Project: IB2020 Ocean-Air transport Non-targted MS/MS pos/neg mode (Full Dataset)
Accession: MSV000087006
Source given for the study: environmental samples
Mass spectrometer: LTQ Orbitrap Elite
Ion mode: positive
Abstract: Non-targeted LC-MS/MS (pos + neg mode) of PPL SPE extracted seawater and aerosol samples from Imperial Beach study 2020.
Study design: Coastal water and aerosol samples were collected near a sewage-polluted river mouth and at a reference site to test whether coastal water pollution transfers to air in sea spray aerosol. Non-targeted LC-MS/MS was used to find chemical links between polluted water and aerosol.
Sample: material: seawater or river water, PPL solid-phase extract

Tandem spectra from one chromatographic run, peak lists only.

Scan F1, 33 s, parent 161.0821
103.0232 | 58
131.0180 | 42
133.0337 | 999
151.0443 | 408
156.0498 | 80

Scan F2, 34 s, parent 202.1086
60.0898 | 73
84.9590 | 177
108.8493 | 82
173.9799 | 87
191.9886 | 999
197.0290 | 482
197.0648 | 450

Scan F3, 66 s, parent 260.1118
152.0698 | 68
160.0959 | 52
182.0803 | 64
186.0747 | 38
200.0913 | 46
212.0905 | 44
214.1062 | 254
224.0906 | 71
242.1003 | 59
260.1095 | 999

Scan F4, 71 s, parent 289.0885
229.1206 | 7
243.1380 | 7
257.0627 | 6
257.1127 | 9
271.1051 | 7
271.1317 | 7
271.1688 | 7
289.0887 | 999

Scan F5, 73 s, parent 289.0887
243.1350 | 6
247.1292 | 5
257.1125 | 11
271.0724 | 5
271.1060 | 8
271.1318 | 9
289.0883 | 999

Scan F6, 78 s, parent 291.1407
245.0925 | 14
245.1539 | 6
247.1076 | 7
263.1038 | 7
273.0851 | 8
273.1242 | 14
291.1392 | 999

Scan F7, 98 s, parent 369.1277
305.1122 | 49
307.1288 | 46
309.1046 | 44
319.0906 | 107
323.1235 | 91
333.1065 | 103
337.1012 | 101
351.1170 | 999
351.1538 | 51
369.1245 | 886

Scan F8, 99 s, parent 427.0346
213.0851 | 30
241.1182 | 38
244.0802 | 46
253.1163 | 31
269.1118 | 684
271.1275 | 260
285.1064 | 42
299.1220 | 111
300.1292 | 55
427.0337 | 999

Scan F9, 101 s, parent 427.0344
244.0798 | 43
253.1174 | 31
257.0763 | 35
269.1115 | 689
271.1270 | 270
283.1268 | 32
285.1059 | 47
299.1216 | 114
300.1297 | 54
427.0333 | 999

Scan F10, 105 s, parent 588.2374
222.0747 | 999
224.0902 | 874
233.0907 | 103
235.1055 | 111
238.1058 | 456
242.1007 | 98
261.1289 | 93
347.1427 | 431
488.1597 | 132
520.1896 | 266

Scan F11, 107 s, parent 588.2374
210.0748 | 81
222.0750 | 999
224.0906 | 874
235.1067 | 129
238.1060 | 470
242.1007 | 80
261.1295 | 105
347.1432 | 479
488.1628 | 132
520.1898 | 253

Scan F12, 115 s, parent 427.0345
269.1116 | 811
271.1274 | 334
285.1051 | 78
299.1220 | 138
300.1300 | 51
381.1276 | 57
391.1126 | 61
409.1212 | 100
409.1605 | 48
427.0344 | 999

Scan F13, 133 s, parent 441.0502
258.0955 | 40
267.1328 | 34
271.0908 | 42
283.1273 | 772
285.1429 | 363
297.1428 | 34
299.1221 | 68
313.1377 | 135
314.1452 | 48
441.0493 | 999

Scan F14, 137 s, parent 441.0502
258.0956 | 43
271.0913 | 46
283.1274 | 769
284.1307 | 92
285.1430 | 349
286.1462 | 46
299.1223 | 72
313.1378 | 129
314.1447 | 58
441.0494 | 999

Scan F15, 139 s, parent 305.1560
97.0041 | 300
99.0796 | 40
111.0197 | 303
177.0664 | 28
191.0821 | 44
195.0769 | 381
209.0925 | 179
259.1428 | 88
287.1010 | 37
305.1532 | 999

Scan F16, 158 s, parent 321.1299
207.0529 | 36
233.0683 | 102
251.0790 | 39
259.1440 | 19
261.1248 | 20
277.0947 | 173
289.1168 | 28
303.0956 | 36
303.1333 | 91
321.1337 | 999

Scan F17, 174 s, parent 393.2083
375.1171 | 9
393.2082 | 999

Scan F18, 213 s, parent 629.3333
628.2181 | 109
628.3116 | 23
629.2196 | 95
629.3306 | 999

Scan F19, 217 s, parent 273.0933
272.2034 | 7
273.0932 | 999
273.1270 | 308

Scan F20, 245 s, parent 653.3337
653.3323 | 999

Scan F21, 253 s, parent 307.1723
185.1355 | 999
186.1388 | 75
307.1716 | 842

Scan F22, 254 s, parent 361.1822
361.1441 | 999
361.1796 | 439

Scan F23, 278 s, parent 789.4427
789.4404 | 999
789.6215 | 28

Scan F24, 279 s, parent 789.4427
789.4399 | 999

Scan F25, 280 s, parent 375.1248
135.0794 | 7
209.1163 | 15
303.1764 | 7
375.1241 | 999

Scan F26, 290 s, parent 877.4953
877.4926 | 999

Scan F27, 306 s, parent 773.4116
773.4098 | 999

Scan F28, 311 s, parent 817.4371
817.4351 | 999

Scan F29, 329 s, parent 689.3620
176.1059 | 448
177.1102 | 54
206.1164 | 56
234.1112 | 46
601.3444 | 365
602.3477 | 142
689.3602 | 999

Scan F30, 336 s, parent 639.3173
80.9067 | 6
184.0720 | 7
241.2024 | 19
461.1625 | 5
493.2965 | 10
622.2343 | 8
634.0624 | 6
639.3170 | 999

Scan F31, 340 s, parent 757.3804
184.0719 | 7
757.3736 | 999

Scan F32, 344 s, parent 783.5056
140.1425 | 302
141.1461 | 89
342.2618 | 51
481.3969 | 999
482.4000 | 751
483.4028 | 820

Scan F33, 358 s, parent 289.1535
97.0640 | 197
122.0592 | 348
138.0905 | 747
140.1061 | 289
150.0540 | 999
152.0696 | 162
164.0696 | 468
230.1162 | 195
272.1265 | 395
289.1497 | 640

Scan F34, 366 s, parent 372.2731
74.0594 | 214
121.1008 | 38
138.1268 | 264
156.1373 | 909
354.2623 | 117
372.2784 | 999

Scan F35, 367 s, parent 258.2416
257.0376 | 16
257.0943 | 5
258.0413 | 61
258.2415 | 999
258.2768 | 95

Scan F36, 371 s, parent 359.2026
358.3650 | 11
359.1644 | 188
359.2016 | 999

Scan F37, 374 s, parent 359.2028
359.1661 | 194
359.2020 | 999

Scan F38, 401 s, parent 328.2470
95.0850 | 58
98.0956 | 50
123.0797 | 110
140.1061 | 265
141.0900 | 253
158.1166 | 999
176.1270 | 483
310.2362 | 85
311.2197 | 129
328.2493 | 791

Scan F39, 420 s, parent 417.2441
417.2076 | 148
417.2461 | 999

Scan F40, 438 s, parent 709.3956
80.0586 | 47
116.8350 | 46
135.0795 | 46
137.0942 | 45
156.1010 | 67
184.0723 | 90
215.1414 | 46
452.9081 | 48
596.3845 | 48
709.3990 | 999

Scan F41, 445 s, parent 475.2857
474.3460 | 696
475.2867 | 999
475.3481 | 174

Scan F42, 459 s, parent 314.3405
313.3277 | 171
314.0134 | 29
314.1031 | 20
314.3057 | 49
314.3393 | 999

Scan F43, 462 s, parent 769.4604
348.7715 | 19
674.4119 | 38
691.4271 | 78
692.4326 | 124
709.4362 | 294
710.4401 | 465
711.4349 | 56
751.4409 | 68
752.4573 | 79
769.4590 | 999

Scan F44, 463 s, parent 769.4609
184.0729 | 39
200.2368 | 42
567.3601 | 27
691.4276 | 123
692.4194 | 42
709.4384 | 480
710.4418 | 201
751.4528 | 67
752.4452 | 35
769.4599 | 999

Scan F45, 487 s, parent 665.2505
125.8742 | 11
218.9193 | 10
505.1773 | 135
506.1758 | 31
538.3351 | 43
621.4043 | 11
632.4099 | 11
635.2114 | 14
650.2177 | 16
665.2481 | 999

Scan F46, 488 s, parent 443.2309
443.2311 | 999
443.2903 | 132

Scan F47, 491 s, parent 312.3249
292.9986 | 320
312.3243 | 999

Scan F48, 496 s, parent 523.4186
73.0644 | 999
106.1420 | 234
122.8966 | 222
146.1899 | 224
148.1693 | 232
184.0726 | 232
200.8505 | 227
303.1118 | 238
330.2993 | 258
487.3200 | 341

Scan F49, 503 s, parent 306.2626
231.9610 | 117
268.2985 | 999
274.1456 | 115
288.1642 | 104
294.0466 | 124

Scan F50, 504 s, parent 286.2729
118.0855 | 57
286.2725 | 999

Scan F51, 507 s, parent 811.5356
104.1060 | 10
169.2022 | 6
184.0716 | 36
236.1493 | 8
279.9236 | 6
417.4265 | 6
576.5009 | 6
774.6975 | 6
804.8100 | 6
811.5338 | 999

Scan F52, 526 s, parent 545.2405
81.0690 | 779
89.0586 | 861
115.0374 | 732
119.0843 | 886
133.0840 | 999
133.0995 | 881
203.0430 | 731
273.1221 | 811
513.2150 | 939
527.9893 | 854

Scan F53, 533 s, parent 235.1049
111.0529 | 226
151.0381 | 582
152.0414 | 28
235.1048 | 999

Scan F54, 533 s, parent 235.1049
111.0530 | 173
151.0383 | 451
235.1051 | 999

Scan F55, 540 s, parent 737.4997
737.4984 | 999

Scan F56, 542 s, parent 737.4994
737.4979 | 999

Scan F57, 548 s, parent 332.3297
119.0848 | 999
120.0881 | 95
136.1114 | 63
212.2363 | 259
214.2520 | 43
332.3322 | 911

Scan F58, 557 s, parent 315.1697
154.1078 | 531
170.0849 | 931
171.0883 | 65
186.1641 | 42
315.1697 | 999

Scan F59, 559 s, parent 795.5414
795.5392 | 999
795.7219 | 28

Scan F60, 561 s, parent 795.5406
795.5386 | 999
795.6686 | 32
795.7221 | 35
